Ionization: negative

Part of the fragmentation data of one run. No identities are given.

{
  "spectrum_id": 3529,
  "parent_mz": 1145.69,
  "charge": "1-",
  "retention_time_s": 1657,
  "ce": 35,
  "Mz": [1041.14, 1081.31, 1098.61, 1099.44, 528.66, 1053.11, 937.33, 1123.27, 1125.42, 1127.39, 676.08, 1126.21, 1120.92, 924.95, 857.76, 950.95, 1101.13, 1105.11, 1047.00, 1043.02, 873.41, 572.03],
  "ab": [1.00, 0.69, 0.34, 0.27, 0.18, 0.14, 0.12, 0.11, 0.09, 0.08, 0.08, 0.08, 0.07, 0.07, 0.07, 0.07, 0.07, 0.07, 0.06, 0.06, 0.06, 0.06]
}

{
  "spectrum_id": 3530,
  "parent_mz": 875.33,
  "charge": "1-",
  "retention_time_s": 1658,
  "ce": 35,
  "Mz": [828.68, 727.89, 709.95, 727.29, 668.10, 625.73],
  "ab": [1.00, 0.97, 0.25, 0.13, 0.12, 0.06]
}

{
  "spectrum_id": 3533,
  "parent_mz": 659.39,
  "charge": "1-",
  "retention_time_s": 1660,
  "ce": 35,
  "Mz": [599.33, 600.42],
  "ab": [1.00, 0.34]
}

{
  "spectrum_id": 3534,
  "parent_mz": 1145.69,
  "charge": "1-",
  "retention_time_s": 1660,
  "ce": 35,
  "Mz": [1041.33, 1098.74, 1081.37, 1124.37, 1097.54, 1076.89, 710.91, 639.17, 1007.58, 857.38, 795.54, 1099.45, 934.57, 968.86, 991.71, 1005.48, 1029.34, 965.44, 1113.03, 917.77, 553.95, 1126.80],
  "ab": [1.00, 0.70, 0.49, 0.34, 0.29, 0.15, 0.14, 0.13, 0.12, 0.12, 0.08, 0.08, 0.07, 0.07, 0.07, 0.07, 0.07, 0.07, 0.07, 0.06, 0.05, 0.05]
}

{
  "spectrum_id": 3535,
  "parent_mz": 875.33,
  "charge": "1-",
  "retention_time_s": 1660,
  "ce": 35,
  "Mz": [727.89, 828.86, 710.01, 828.08, 727.28, 668.05, 625.91],
  "ab": [1.00, 0.82, 0.28, 0.11, 0.11, 0.10, 0.05]
}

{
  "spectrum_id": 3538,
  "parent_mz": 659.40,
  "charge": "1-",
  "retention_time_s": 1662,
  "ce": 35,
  "Mz": [599.25, 600.39],
  "ab": [1.00, 0.33]
}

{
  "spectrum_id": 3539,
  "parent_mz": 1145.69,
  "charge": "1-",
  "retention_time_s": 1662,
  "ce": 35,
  "Mz": [1041.19, 1098.24, 1081.35, 1099.08, 1007.05, 1030.65, 1127.93, 1126.35, 1094.89, 1100.20, 1061.63, 928.79, 1083.72, 1145.73, 1075.61, 1069.82, 979.10],
  "ab": [1.00, 0.32, 0.31, 0.30, 0.14, 0.09, 0.08, 0.07, 0.07, 0.07, 0.06, 0.06, 0.05, 0.05, 0.05, 0.05, 0.04]
}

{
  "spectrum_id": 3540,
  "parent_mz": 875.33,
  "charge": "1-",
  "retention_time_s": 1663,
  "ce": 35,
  "Mz": [727.81, 828.76, 710.14, 828.09, 668.15, 625.81],
  "ab": [1.00, 0.74, 0.19, 0.10, 0.08, 0.04]
}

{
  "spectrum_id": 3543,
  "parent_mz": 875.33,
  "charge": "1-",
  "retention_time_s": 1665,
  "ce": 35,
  "Mz": [727.80, 828.88, 709.97, 828.24, 668.13, 625.73],
  "ab": [1.00, 0.70, 0.22, 0.11, 0.09, 0.06]
}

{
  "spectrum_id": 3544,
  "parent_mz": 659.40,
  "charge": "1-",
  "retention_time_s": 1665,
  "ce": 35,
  "Mz": [599.34, 600.34],
  "ab": [1.00, 0.28]
}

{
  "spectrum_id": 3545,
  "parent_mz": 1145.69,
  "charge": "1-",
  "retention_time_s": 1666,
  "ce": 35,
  "Mz": [1041.36, 857.25, 1098.85, 1030.36, 932.23, 963.51, 1099.52, 1081.81, 1125.59, 1026.15, 1068.53, 982.09, 838.36],
  "ab": [1.00, 0.38, 0.11, 0.09, 0.07, 0.07, 0.07, 0.06, 0.06, 0.05, 0.05, 0.05, 0.04]
}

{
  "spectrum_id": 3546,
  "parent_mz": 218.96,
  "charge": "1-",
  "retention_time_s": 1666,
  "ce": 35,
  "Mz": [160.88, 161.94],
  "ab": [1.00, 0.06]
}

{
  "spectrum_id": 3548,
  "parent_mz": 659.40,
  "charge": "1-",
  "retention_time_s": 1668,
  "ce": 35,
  "Mz": [599.28, 600.30],
  "ab": [1.00, 0.35]
}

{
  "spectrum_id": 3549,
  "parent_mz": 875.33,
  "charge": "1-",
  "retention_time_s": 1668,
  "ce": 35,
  "Mz": [727.81, 828.68, 710.01, 668.10, 625.83],
  "ab": [1.00, 0.96, 0.27, 0.10, 0.07]
}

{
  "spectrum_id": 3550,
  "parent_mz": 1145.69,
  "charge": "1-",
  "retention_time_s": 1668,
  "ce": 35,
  "Mz": [1041.37, 1098.92, 1081.44, 1097.97, 1100.04, 1052.19, 1130.73, 1106.97, 926.23, 753.71, 1126.04, 1075.34, 1126.69, 1101.72, 1036.82, 1079.21, 1112.98],
  "ab": [1.00, 0.55, 0.31, 0.20, 0.19, 0.17, 0.12, 0.10, 0.08, 0.08, 0.07, 0.07, 0.06, 0.06, 0.05, 0.05, 0.05]
}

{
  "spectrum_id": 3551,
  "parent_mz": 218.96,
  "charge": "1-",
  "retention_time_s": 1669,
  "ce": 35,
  "Mz": [160.89, 161.98],
  "ab": [1.00, 0.06]
}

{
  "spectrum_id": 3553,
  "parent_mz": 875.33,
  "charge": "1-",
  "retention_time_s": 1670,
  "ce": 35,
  "Mz": [727.82, 828.71, 709.97, 668.13, 625.73],
  "ab": [1.00, 0.94, 0.24, 0.12, 0.06]
}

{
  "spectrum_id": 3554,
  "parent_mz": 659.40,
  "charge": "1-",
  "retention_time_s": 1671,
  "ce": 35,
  "Mz": [599.30, 600.28, 590.02],
  "ab": [1.00, 0.34, 0.05]
}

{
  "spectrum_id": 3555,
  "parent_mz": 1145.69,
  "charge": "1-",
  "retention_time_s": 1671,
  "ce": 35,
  "Mz": [1041.29, 1099.15, 1039.21, 1097.71, 1130.36, 1126.36, 1100.23, 531.00, 1114.54, 930.57, 1054.54, 588.02, 1116.39, 829.42, 813.95, 1096.11, 974.67],
  "ab": [1.00, 0.80, 0.14, 0.13, 0.11, 0.11, 0.10, 0.09, 0.08, 0.08, 0.07, 0.07, 0.05, 0.05, 0.05, 0.04, 0.04]
}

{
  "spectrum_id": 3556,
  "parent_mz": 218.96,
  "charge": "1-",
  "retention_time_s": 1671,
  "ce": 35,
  "Mz": [160.92, 161.88],
  "ab": [1.00, 0.06]
}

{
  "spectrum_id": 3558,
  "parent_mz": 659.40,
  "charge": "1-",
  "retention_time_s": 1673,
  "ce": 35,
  "Mz": [599.33, 600.29],
  "ab": [1.00, 0.34]
}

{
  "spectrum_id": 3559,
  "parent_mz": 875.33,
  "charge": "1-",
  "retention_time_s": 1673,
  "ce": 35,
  "Mz": [727.81, 828.80, 710.01, 828.18, 668.08, 625.82],
  "ab": [1.00, 0.71, 0.26, 0.14, 0.11, 0.05]
}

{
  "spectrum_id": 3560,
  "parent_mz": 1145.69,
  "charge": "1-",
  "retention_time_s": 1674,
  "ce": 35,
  "Mz": [1041.29, 1081.48, 1099.31, 1098.29, 1124.78, 1127.28, 1126.42, 1101.86, 1051.70, 1125.68, 1102.69, 1065.88, 1106.54, 991.64, 1070.69, 994.20, 529.50, 1078.95, 1113.03, 1091.65],
  "ab": [1.00, 0.70, 0.53, 0.31, 0.27, 0.14, 0.12, 0.09, 0.09, 0.09, 0.09, 0.08, 0.08, 0.07, 0.07, 0.06, 0.05, 0.05, 0.04, 0.04]
}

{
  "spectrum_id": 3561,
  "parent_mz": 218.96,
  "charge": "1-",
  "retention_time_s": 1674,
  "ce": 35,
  "Mz": [160.86, 161.85],
  "ab": [1.00, 0.07]
}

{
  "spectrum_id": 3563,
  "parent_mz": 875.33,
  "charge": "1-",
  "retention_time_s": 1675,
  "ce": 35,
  "Mz": [727.80, 828.75, 710.04, 668.11, 828.06, 625.72],
  "ab": [1.00, 0.78, 0.23, 0.10, 0.10, 0.05]
}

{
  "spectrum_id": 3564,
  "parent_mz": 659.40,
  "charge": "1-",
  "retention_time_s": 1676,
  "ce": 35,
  "Mz": [599.25, 600.27],
  "ab": [1.00, 0.33]
}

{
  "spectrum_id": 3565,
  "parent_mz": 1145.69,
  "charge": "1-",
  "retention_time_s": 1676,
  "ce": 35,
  "Mz": [1041.06, 1098.87, 1070.44, 1126.26, 1081.29, 1127.37, 1059.84, 1098.07, 981.32, 1100.45, 1076.88, 1112.48, 1075.51, 923.84, 1006.88, 1099.56, 608.82, 1052.60, 1114.51, 855.24, 945.04],
  "ab": [1.00, 0.21, 0.20, 0.16, 0.12, 0.11, 0.10, 0.10, 0.09, 0.08, 0.08, 0.07, 0.06, 0.06, 0.06, 0.05, 0.05, 0.05, 0.05, 0.04, 0.04]
}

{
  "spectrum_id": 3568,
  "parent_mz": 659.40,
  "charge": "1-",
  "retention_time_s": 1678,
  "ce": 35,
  "Mz": [599.26, 600.27],
  "ab": [1.00, 0.36]
}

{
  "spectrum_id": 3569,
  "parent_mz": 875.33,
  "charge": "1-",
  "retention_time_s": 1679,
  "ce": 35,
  "Mz": [727.80, 828.78, 710.15, 668.07, 828.15, 625.77],
  "ab": [1.00, 0.77, 0.21, 0.09, 0.07, 0.05]
}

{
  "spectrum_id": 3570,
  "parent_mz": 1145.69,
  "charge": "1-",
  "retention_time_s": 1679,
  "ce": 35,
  "Mz": [1041.24, 1098.68, 1099.35, 1126.94, 886.44, 1046.05, 1113.37, 1059.47, 1078.86, 1097.87, 652.97, 1080.90, 1075.92, 970.34, 1030.39, 1003.57, 528.83, 977.88, 1125.99, 887.37, 461.23, 1051.03],
  "ab": [1.00, 0.55, 0.27, 0.19, 0.13, 0.12, 0.12, 0.12, 0.11, 0.09, 0.09, 0.09, 0.08, 0.08, 0.07, 0.07, 0.07, 0.06, 0.06, 0.06, 0.05, 0.05]
}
